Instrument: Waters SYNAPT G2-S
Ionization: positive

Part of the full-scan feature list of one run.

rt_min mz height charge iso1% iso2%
4.86 832.5425 2.4e2 - - -
4.86 230.8899 2.4e2 - - -
4.86 110.9605 1.9e2 - - -
4.94 136.0215 9.5e2 - - -
4.94 232.9884 7.6e2 - - -
4.94 254.9708 6.5e2 - - -
4.94 290.8578 4.8e2 - - -
4.94 213.9228 4.5e2 - - -
4.94 307.8614 4.3e2 - - -
4.94 222.9591 3.8e2 - - -
4.94 790.5462 2.6e2 - - -
4.94 761.5902 2.4e2 - - -
4.94 383.2104 2.3e2 - - -
4.94 140.9952 2.1e2 - - -
4.94 289.1246 1.8e2 - - -
4.94 216.9334 1.7e2 - - -
5.00 218.9281 1.6e3 - - -
5.00 114.9710 1.1e3 - - -
5.00 740.5187 5.1e2 - - -
5.00 145.9302 4.3e2 - - -
5.00 279.8631 3.5e2 - - -
5.00 217.8594 2.6e2 - - -
5.00 245.0990 2.3e2 - - -
5.00 207.9849 1.9e2 - - -
5.08 167.9172 1.2e3 - - -
5.08 110.0089 3.4e2 - - -
5.08 234.9890 3.0e2 - - -
5.08 385.8407 2.5e2 - - -
5.08 110.9761 2.3e2 - - -
5.08 313.2737 1.9e2 - - -
5.08 168.9168 1.8e2 - - -
5.14 523.2714 8.4e2 2 46 -
5.14 140.9895 3.1e2 - - -
5.14 136.0625 2.3e2 - - -
5.14 197.0449 1.4e2 - - -
5.14 156.9641 1.3e2 - - -
5.22 182.9613 5.5e2 - - -
5.22 221.1155 3.2e2 - - -
5.22 201.8866 2.9e2 - - -
5.22 154.9663 2.7e2 - - -
5.22 226.9522 2.6e2 - - -
5.22 140.9607 2.5e2 - - -
5.22 342.1847 2.4e2 - - -
5.22 248.9603 2.2e2 - - -
5.22 258.8896 1.6e2 - - -
5.22 310.9372 1.5e2 - - -
5.27 236.9384 1.7e3 - - -
5.27 142.9665 1.2e3 - - -
5.27 192.9485 8.8e2 - - -
5.27 156.0422 7.4e2 - - -
5.27 213.1097 4.0e2 - - -
5.27 100.9322 3.0e2 - - -
5.27 238.9347 1.9e2 - - -
5.33 130.9666 1.6e3 - - -
5.33 233.1148 8.0e2 - - -
5.33 179.9174 6.2e2 - - -
5.33 197.9088 4.6e2 - - -
5.33 524.2777 4.2e2 - - -
5.33 209.9407 3.8e2 - - -
5.33 235.1319 3.3e2 - - -
5.33 357.8406 2.9e2 - - -
5.33 152.0701 2.9e2 - - -
5.33 214.9185 2.6e2 - - -
5.33 143.9811 2.0e2 - - -
5.33 501.2862 1.9e2 - - -
5.33 369.1957 1.8e2 - - -
5.33 121.0283 1.6e2 - - -
5.41 266.9108 1.1e3 - - -
5.41 159.9567 4.6e2 - - -
5.41 177.1276 3.0e2 - - -
5.41 305.1580 2.2e2 - - -
5.41 234.9419 2.2e2 - - -
5.41 144.9819 2.0e2 - - -
5.47 135.9923 5.1e2 - - -
5.47 258.1493 3.1e2 - - -
5.47 188.9384 2.9e2 - - -
5.55 102.9545 2.7e2 - - -
5.55 101.9641 1.9e2 - - -
5.61 103.9559 4.2e2 - - -
5.74 545.2856 1.6e3 1 38 -
5.74 220.1116 5.5e2 - - -
5.74 199.1814 4.8e2 - - -
5.74 606.3775 3.9e2 - - -
5.80 125.9863 1.1e3 - - -
5.80 215.1255 7.1e2 - - -
5.80 101.9400 4.6e2 - - -
5.80 553.2751 3.4e2 - - -
5.88 838.5103 8.9e2 - - -
5.88 796.5071 8.6e2 - - -
5.88 329.1929 7.6e2 - - -
5.88 429.2382 7.2e2 - - -
5.88 704.4131 6.0e2 - - -
5.94 183.9886 1.5e3 - - -
5.94 165.9782 9.2e2 - - -
5.94 842.4802 7.6e2 - - -
5.94 282.2220 4.6e2 - - -
6.02 848.5340 2.1e3 1 49 -
6.02 826.4860 1.3e3 - - -
6.02 628.5367 1.2e3 - - -
6.02 636.3498 1.2e3 1 54 -
6.02 734.3876 9.7e2 - - -
6.02 844.4975 9.2e2 - - -
6.08 826.4918 1.6e3 - - -
6.08 846.5073 1.3e3 1 55 -
6.08 846.5430 1.1e3 1 70 -
6.08 273.1670 9.8e2 - - -
6.08 834.4921 9.5e2 - - -
6.08 837.5005 6.1e2 - - -
6.16 810.4925 1.9e3 - - -
6.16 829.5033 1.8e3 - - -
6.16 828.4928 1.5e3 - - -
6.16 371.2639 1.2e3 - - -
6.16 104.0707 1.2e3 - - -
6.16 836.4855 1.0e3 - - -
6.16 650.3673 8.6e2 - - -
6.16 772.5467 8.2e2 - - -
6.16 638.3632 8.0e2 - - -
6.16 706.3955 7.9e2 - - -
6.16 822.5616 7.4e2 - - -
6.16 774.5659 7.3e2 - - -
6.23 780.5075 1.2e3 - - -
6.23 794.4978 1.2e3 - - -
6.23 666.3658 1.1e3 - - -
6.23 814.4490 1.0e3 - - -
6.23 816.5781 8.8e2 - - -
6.29 185.1149 1.9e3 - - -
6.29 760.4870 1.5e3 - - -
6.29 824.5405 1.3e3 - - -
6.29 410.7621 1.2e3 - - -
6.29 772.5113 1.2e3 1 70 79
6.29 781.5192 1.1e3 - - -
6.29 750.5087 8.3e2 - - -
6.29 747.4968 8.3e2 - - -
6.29 823.5315 7.9e2 - - -
6.29 748.4020 7.6e2 - - -
6.29 774.4175 7.5e2 - - -
6.37 800.5442 1.8e3 - - -
6.37 759.4265 1.6e3 - - -
6.37 784.4997 1.6e3 - - -
6.37 398.7611 1.6e3 2 55 -
6.37 573.4874 1.1e3 - - -
6.37 811.5036 1.1e3 - - -
6.37 422.7613 1.0e3 - - -
6.37 800.5805 8.5e2 - - -
6.37 842.5587 7.6e2 - - -
6.37 822.5718 6.7e2 - - -
6.37 390.7444 5.8e2 - - -
6.43 816.5553 1.8e3 - - -
6.43 254.2111 1.7e3 - - -
6.43 724.5284 1.7e3 - - -
6.43 818.5896 1.6e3 - - -
6.43 818.5600 1.5e3 - - -
6.43 721.4761 1.4e3 - - -
6.43 773.5862 1.3e3 - - -
6.43 367.1939 1.3e3 - - -
6.43 173.0787 1.3e3 - - -
6.43 621.4871 1.2e3 - - -
6.43 233.0786 1.2e3 - - -
6.43 383.1659 1.2e3 - - -
6.43 769.4775 1.1e3 - - -
6.43 377.7377 8.5e2 - - -
6.43 843.5310 7.9e2 - - -
6.43 723.4932 7.6e2 - - -
6.43 648.3505 7.4e2 - - -
6.51 789.5082 1.7e3 - - -
6.51 784.5393 1.7e3 - - -
6.51 763.4577 1.7e3 1 58 -
6.51 822.5339 1.6e3 1 64 -
6.51 402.7444 1.4e3 2 48 -
6.51 748.5254 1.4e3 - - -
6.51 849.5511 1.3e3 - - -
6.51 235.1305 1.3e3 - - -
6.51 389.7383 1.2e3 - - -
6.51 343.1925 1.1e3 - - -
6.51 359.1664 1.0e3 - - -
6.51 804.4892 9.4e2 1 73 -
6.51 771.4939 8.0e2 - - -
6.51 321.2102 6.5e2 - - -
6.57 750.5406 1.3e3 - - -
6.57 799.5364 1.3e3 - - -
6.57 774.5311 1.2e3 1 52 74
6.57 820.5742 1.0e3 - - -
6.57 819.5733 9.5e2 - - -
6.57 826.5274 8.0e2 - - -
6.57 818.5134 7.4e2 - - -
6.57 803.4787 6.9e2 - - -
6.57 760.5246 6.6e2 - - -
6.66 776.5456 1.6e3 1 55 -
6.66 415.7524 1.2e3 - - -
6.66 846.5624 1.1e3 - - -
6.66 291.1565 1.1e3 - - -
6.66 578.5197 1.1e3 - - -
6.66 787.4567 8.8e2 - - -
6.72 141.0704 1.5e3 - - -
6.72 782.4938 9.6e2 - - -
6.72 647.5003 7.8e2 - - -
6.72 844.5006 6.9e2 - - -
6.78 249.1456 1.7e3 - - -
6.78 391.7534 8.8e2 - - -
6.78 807.5204 8.2e2 - - -
